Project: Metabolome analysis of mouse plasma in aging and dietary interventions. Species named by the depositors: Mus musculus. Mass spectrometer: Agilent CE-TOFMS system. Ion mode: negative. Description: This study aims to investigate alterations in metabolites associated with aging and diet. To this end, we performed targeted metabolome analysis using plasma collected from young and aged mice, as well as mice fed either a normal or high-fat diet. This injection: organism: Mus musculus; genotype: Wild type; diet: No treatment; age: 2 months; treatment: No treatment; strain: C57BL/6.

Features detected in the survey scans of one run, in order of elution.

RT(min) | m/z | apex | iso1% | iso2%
20.22 | 141.018 | 1.3e3 | - | -
20.23 | 194.983 | 2.9e3 | - | -
20.25 | 199.174 | 2.7e3 | - | -
20.27 | 60.201 | 6.4e3 | - | -
20.29 | 134.044 | 3.2e3 | - | -
20.29 | 124.039 | 1.7e3 | - | -
20.30 | 60.617 | 3.4e3 | - | -
20.30 | 61.262 | 2.1e3 | - | -
20.31 | 60.292 | 5.2e3 | - | -
20.31 | 60.545 | 3.7e3 | - | -
20.31 | 61.554 | 1.7e3 | - | -
20.32 | 118.868 | 1.6e3 | - | -
20.33 | 106.024 | 1.9e3 | - | -
20.33 | 73.030 | 1.3e3 | - | -
20.33 | 152.059 | 1.3e3 | - | -
20.34 | 294.981 | 2.3e3 | - | -
20.35 | 60.953 | 2.4e3 | - | -
20.35 | 118.678 | 1.8e3 | - | -
20.36 | 61.235 | 2.3e3 | - | -
20.36 | 121.764 | 1.4e3 | - | -
20.37 | 118.311 | 2.0e3 | - | -
20.37 | 342.086 | 1.6e3 | - | -
20.37 | 61.947 | 1.3e3 | - | -
20.39 | 123.993 | 1.7e3 | - | -
20.39 | 62.231 | 1.3e3 | - | -
20.40 | 118.361 | 2.0e3 | - | -
20.40 | 86.002 | 1.3e3 | - | -
20.41 | 60.455 | 4.2e3 | - | -
20.41 | 194.993 | 3.1e3 | - | -
20.41 | 682.024 | 1.6e3 | - | -
20.41 | 344.982 | 1.4e3 | - | -
20.42 | 61.590 | 1.6e3 | - | -
20.43 | 121.438 | 1.8e3 | - | -
20.43 | 77.022 | 1.3e3 | - | -
20.44 | 58.731 | 4.3e3 | - | -
20.44 | 61.454 | 1.8e3 | - | -
20.44 | 118.185 | 1.8e3 | - | -
20.44 | 91.036 | 1.3e3 | - | -
20.45 | 60.636 | 3.4e3 | - | -
20.45 | 58.554 | 3.3e3 | - | -
